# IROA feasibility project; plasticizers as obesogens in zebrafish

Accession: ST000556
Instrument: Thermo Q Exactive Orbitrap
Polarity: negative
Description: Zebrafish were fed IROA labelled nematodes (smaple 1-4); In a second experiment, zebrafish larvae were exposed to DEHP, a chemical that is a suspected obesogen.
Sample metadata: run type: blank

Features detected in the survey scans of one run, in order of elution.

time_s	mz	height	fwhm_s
124	302.899	1.1e4	5
124	316.947	5.9e3	3
125	284.917	2.3e4	34
125	157.979	1.3e4	4
125	132.030	1.9e4	1
125	308.930	9.4e3	4
126	130.014	1.6e4	3
126	221.941	1.5e4	1
126	298.916	1.5e4	1
126	170.941	1.6e4	4
126	150.962	1.3e4	2
126	127.015	1.2e4	2
126	100.988	4.7e4	7
126	196.941	1.1e4	2
127	178.977	1.1e4	5
127	180.900	5.9e3	3
128	180.999	6.4e3	9
128	144.923	1.7e4	4
128	230.976	6.2e3	5
128	144.975	1.8e4	1
128	222.947	1.8e4	1
128	290.947	1.4e4	5
128	144.945	6.7e3	5
128	222.936	1.3e4	1
128	269.855	1.2e4	1
129	101.007	1.2e4	2
129	94.980	6.7e3	2
130	102.019	1.1e4	11
130	536.897	6.7e3	9
130	318.829	6.7e3	2
130	90.980	6.3e3	9
130	256.955	2.0e4	12
131	222.947	1.4e4	1
131	196.941	6.5e3	4
131	263.939	9.9e3	7
132	100.988	3.6e4	1
132	88.901	3.2e4	3
132	226.928	7.2e3	6
132	104.953	1.4e4	4
132	156.962	1.1e4	11
132	313.946	5.9e3	5
132	100.988	3.6e4	1
133	162.839	6.8e3	14
133	290.933	6.5e3	8
133	92.025	6.1e3	2
133	146.010	6.4e3	4
134	352.931	1.1e4	2
134	269.855	6.5e3	3
134	313.945	6.7e3	3
135	446.900	1.0e4	5
135	88.901	3.6e4	3
135	208.917	1.4e4	2
135	258.970	1.1e4	3
135	232.913	7.4e3	13
135	100.988	4.4e4	3
136	144.945	9.6e3	19
136	166.924	1.5e4	6
136	231.932	1.1e4	2
136	86.007	5.8e3	2
136	219.893	1.3e4	2
137	208.947	1.6e4	1
137	268.953	1.4e4	3
137	115.015	1.3e4	2
137	117.019	1.0e4	2
137	148.943	6.4e3	32
137	312.895	1.6e4	4
137	180.999	8.1e3	3
137	196.941	6.4e3	9
137	229.963	6.1e3	6
137	302.898	6.6e3	3
138	94.980	1.1e4	1
138	178.978	9.9e3	3
138	130.014	1.5e4	3
138	100.988	4.8e4	2
138	178.949	1.5e4	6
138	238.878	1.3e4	2
138	102.949	9.1e3	2
139	307.928	3.2e4	38
139	146.967	5.8e3	7
139	231.978	1.1e4	2
139	115.999	1.1e4	1
139	127.015	1.1e4	3
140	172.970	1.9e4	7
140	302.898	6.3e3	18
140	219.949	6.3e3	10
141	530.879	1.6e4	2
141	290.933	1.1e4	2
141	136.932	1.1e4	6
141	334.877	1.0e4	3
141	306.944	6.3e3	4
141	290.947	1.4e4	2
141	166.924	1.4e4	2
141	242.906	6.8e3	8
141	102.949	6.6e3	3
141	312.895	1.6e4	2
141	176.961	1.6e4	2
141	269.855	1.1e4	2
142	101.007	1.2e4	3
142	114.989	1.1e4	3
142	78.958	1.6e4	1
142	259.875	2.2e4	4
142	226.928	6.3e3	5
142	146.967	5.8e3	3
142	152.978	1.8e4	5
143	352.931	1.0e4	5
143	189.999	6.0e3	2
143	100.988	4.3e4	6
143	231.931	1.1e4	7
143	286.933	1.1e4	8
143	212.966	6.1e3	6
144	178.977	1.2e4	4
144	156.962	1.2e4	12
145	150.962	1.6e4	2
145	310.931	1.3e4	4
146	238.878	1.6e4	4
146	328.907	1.5e4	3
146	208.917	1.3e4	1
146	102.019	6.5e3	2
146	91.995	6.5e3	3
147	224.963	1.6e4	1
147	100.988	4.5e4	1
147	160.918	1.2e4	3
147	103.999	1.2e4	3
147	189.999	6.4e3	13
147	198.894	1.2e4	1
147	202.970	1.8e4	6
147	219.949	9.9e3	2
147	111.973	1.4e4	2
147	286.933	6.2e3	1
148	100.988	4.2e4	1
148	89.077	3.0e4	2
148	219.893	1.2e4	1
148	102.949	1.1e4	2
148	146.966	6.0e3	3
148	256.902	1.1e4	3
148	101.007	1.0e4	2
148	90.980	9.8e3	3
149	320.886	6.2e3	2
149	222.936	1.3e4	1
149	160.842	1.2e4	2
149	440.884	1.1e4	3
150	306.944	7.0e3	3
150	102.020	6.7e3	4
150	178.977	1.0e4	2
150	446.898	1.0e4	15
151	86.007	6.3e3	3
151	100.988	4.5e4	3
151	115.015	1.2e4	4
151	94.980	1.2e4	4
151	162.988	8.0e3	37
151	230.975	6.2e3	1
151	144.975	1.6e4	2
151	162.839	1.1e4	3
152	219.893	1.4e4	3
152	120.002	1.1e4	3
152	114.989	6.4e3	8
152	258.971	6.1e3	4
152	91.995	6.5e3	1
152	318.829	5.9e3	4
153	308.930	1.1e4	9
153	92.025	1.0e4	10
153	231.932	6.5e3	16
153	100.988	4.5e4	3
153	101.007	1.0e4	5
153	148.944	9.6e3	5
153	138.965	2.0e4	8
153	111.020	6.4e3	4
153	89.024	2.0e4	7
154	524.862	6.2e3	3
154	221.941	1.4e4	1
154	230.975	6.0e3	2
154	178.949	2.1e4	5
154	100.988	4.3e4	2
154	286.933	6.8e3	4
154	220.948	6.2e3	2
154	306.944	6.0e3	3
155	91.026	7.6e3	36
155	232.913	6.0e3	10
155	120.002	5.8e3	2
155	328.907	1.4e4	2
156	290.933	9.5e3	8
156	178.957	1.5e4	2
156	278.981	1.7e4	7
156	313.946	1.1e4	2
156	115.015	6.4e3	4
156	536.897	6.2e3	4
156	166.924	1.4e4	2
156	246.944	1.3e4	4
156	310.931	1.2e4	1
157	238.878	1.2e4	2
157	148.943	1.0e4	3
157	242.907	1.0e4	5
157	227.900	5.8e3	3
158	100.985	1.5e4	1
158	149.009	6.3e3	6
158	100.988	4.4e4	3
158	232.913	7.5e3	3
158	318.829	5.8e3	2
159	334.878	6.0e3	6
159	162.982	1.9e4	12
159	82.971	1.5e4	5
159	263.939	1.3e4	6
160	78.958	1.4e4	1
160	92.007	4.7e4	16
160	216.939	8.6e3	9
160	117.018	5.8e3	3
160	222.936	1.4e4	3
160	170.942	1.8e4	6
160	308.915	1.5e4	3
160	308.930	1.0e4	10
161	100.988	4.6e4	1
161	536.897	9.6e3	2
161	268.953	1.9e4	2
161	446.901	6.5e3	2
162	172.970	1.8e4	4
162	127.015	5.9e3	3
162	140.986	1.5e4	5
162	156.962	1.0e4	9
163	91.995	6.6e3	2
163	302.899	1.1e4	2
163	94.980	1.0e4	8
163	120.002	1.2e4	2
163	352.931	1.1e4	3
163	180.999	1.1e4	11
164	446.899	9.9e3	2
164	103.999	6.4e3	2
164	138.965	2.0e4	8
164	102.949	1.3e4	4
164	340.937	1.2e4	3
164	162.839	1.0e4	2
164	98.024	1.5e4	3
164	121.030	1.4e4	4
164	136.932	1.1e4	4
165	229.915	1.1e4	3
165	184.970	1.1e4	2
165	224.963	1.8e4	3
165	178.977	1.2e4	3
165	101.007	1.2e4	7
166	530.880	1.6e4	3
166	334.877	6.0e3	2
166	536.897	1.1e4	3
166	127.015	6.1e3	2
166	170.922	1.1e4	1
166	146.967	6.1e3	9
167	259.876	2.1e4	3
167	238.878	1.5e4	2
167	103.003	1.9e4	2
167	440.884	1.1e4	2
167	198.894	1.4e4	2
168	112.989	7.6e3	2
168	318.829	6.5e3	2
168	100.988	4.9e4	8
168	115.015	6.9e3	8
168	132.995	1.7e4	5
168	524.862	5.8e3	2
168	102.949	6.5e3	8
169	226.928	6.3e3	2
169	316.948	6.2e3	3
169	148.025	1.3e4	3
169	180.999	1.0e4	6
169	318.830	6.3e3	1
170	149.009	1.0e4	1
170	102.020	1.0e4	3
170	148.944	6.7e3	5
170	304.914	2.0e4	10
170	219.893	1.3e4	3
170	344.880	1.2e4	3
170	127.015	6.4e3	5
170	242.906	6.3e3	17
171	308.930	6.8e3	5
171	176.961	1.6e4	1
171	219.949	6.8e3	6
171	90.980	9.5e3	8
171	202.970	1.8e4	7
171	312.895	1.6e4	3
171	530.879	1.5e4	6
172	101.007	1.1e4	3
172	144.945	6.6e3	11
172	419.906	6.4e3	3
172	96.966	6.0e3	1
172	178.977	1.5e4	4
172	208.946	1.5e4	2
172	230.976	1.0e4	4
172	211.981	7.1e3	21
172	196.941	6.6e3	3
172	232.914	6.1e3	7
173	120.002	6.8e3	8
173	176.961	1.5e4	1
173	100.988	4.8e4	5
173	229.963	5.9e3	9
174	117.016	6.0e3	8
174	118.987	2.6e4	51
174	94.980	1.0e4	5
175	198.894	1.6e4	1
175	156.963	1.3e4	7
176	374.912	1.4e4	1
176	114.984	6.0e3	2
176	100.988	4.4e4	2
176	334.877	5.9e3	2
176	148.944	6.5e3	9
176	263.939	6.4e3	9
177	204.980	2.9e4	45
177	103.003	1.6e4	3
177	230.976	7.0e3	3
177	308.930	9.4e3	3
178	148.954	1.9e4	6
178	115.015	1.1e4	7
178	221.941	1.3e4	1
178	268.953	1.9e4	1
178	196.941	1.1e4	8
178	102.949	6.2e3	8
178	211.981	5.9e3	10
179	344.880	1.5e4	1
179	446.899	1.3e4	3
179	306.944	6.5e3	2
179	88.902	2.5e4	1
179	144.945	1.1e4	4
179	352.931	1.0e4	10
180	286.934	1.1e4	12
180	229.963	6.0e3	2
180	91.026	5.9e3	8
180	127.015	1.0e4	8
180	162.839	6.1e3	3
181	100.988	4.3e4	1
181	197.940	6.0e3	4
181	172.970	1.7e4	3
181	226.928	6.4e3	9
181	101.007	6.4e3	3
181	222.936	1.5e4	1
182	102.020	5.8e3	3
183	224.963	2.1e4	4
183	100.988	4.6e4	3
184	222.947	1.6e4	2
184	114.989	6.5e3	5
184	120.002	1.1e4	9
184	146.967	6.5e3	7
184	259.876	2.3e4	2
184	221.940	1.5e4	3
184	115.999	1.1e4	2
184	536.897	6.2e3	8
185	330.923	1.1e4	2
185	232.913	8.5e3	5
185	286.933	6.6e3	4
185	231.978	9.8e3	4
185	170.942	1.6e4	1
185	102.020	1.1e4	1
185	115.015	1.1e4	3
185	91.093	5.8e3	3
185	150.962	1.5e4	6
185	144.975	1.3e4	1
185	308.930	1.1e4	2
185	101.007	1.1e4	4
185	94.980	1.1e4	20
185	219.949	6.5e3	14
185	90.980	6.7e3	17
186	238.877	1.5e4	2
186	310.931	1.4e4	3
186	306.944	6.6e3	4
187	208.947	1.4e4	2
187	92.007	4.9e4	36
187	89.077	4.5e4	2
187	144.923	1.5e4	3
188	268.953	1.5e4	3
188	160.842	6.5e3	7
188	114.019	1.5e4	2
188	334.877	1.0e4	3
189	230.975	1.1e4	3
189	226.928	1.3e4	1
189	156.962	1.2e4	5
189	100.988	4.7e4	7
189	242.906	6.3e3	4
190	88.902	3.7e4	2
190	100.985	1.3e4	2
190	308.930	6.7e3	2
190	178.977	1.0e4	4
190	102.949	6.1e3	4
191	101.007	8.7e3	3
191	313.946	6.6e3	2
191	211.981	5.8e3	5
191	184.970	1.5e4	2
191	115.999	1.1e4	6
191	229.963	6.3e3	6
191	269.855	6.6e3	2
192	162.988	1.2e4	5
192	146.966	6.5e3	17
192	162.839	6.1e3	7
192	89.077	4.9e4	1
192	115.015	6.9e3	7
192	196.941	5.9e3	7
193	197.940	6.1e3	3
193	166.924	1.6e4	2
193	170.942	1.4e4	3
193	308.915	1.2e4	5
193	102.020	1.1e4	3
193	102.949	1.1e4	8
194	133.014	1.6e4	4
194	127.015	6.6e3	10
194	318.829	6.1e3	6
195	248.960	1.4e4	3
195	103.999	6.0e3	2
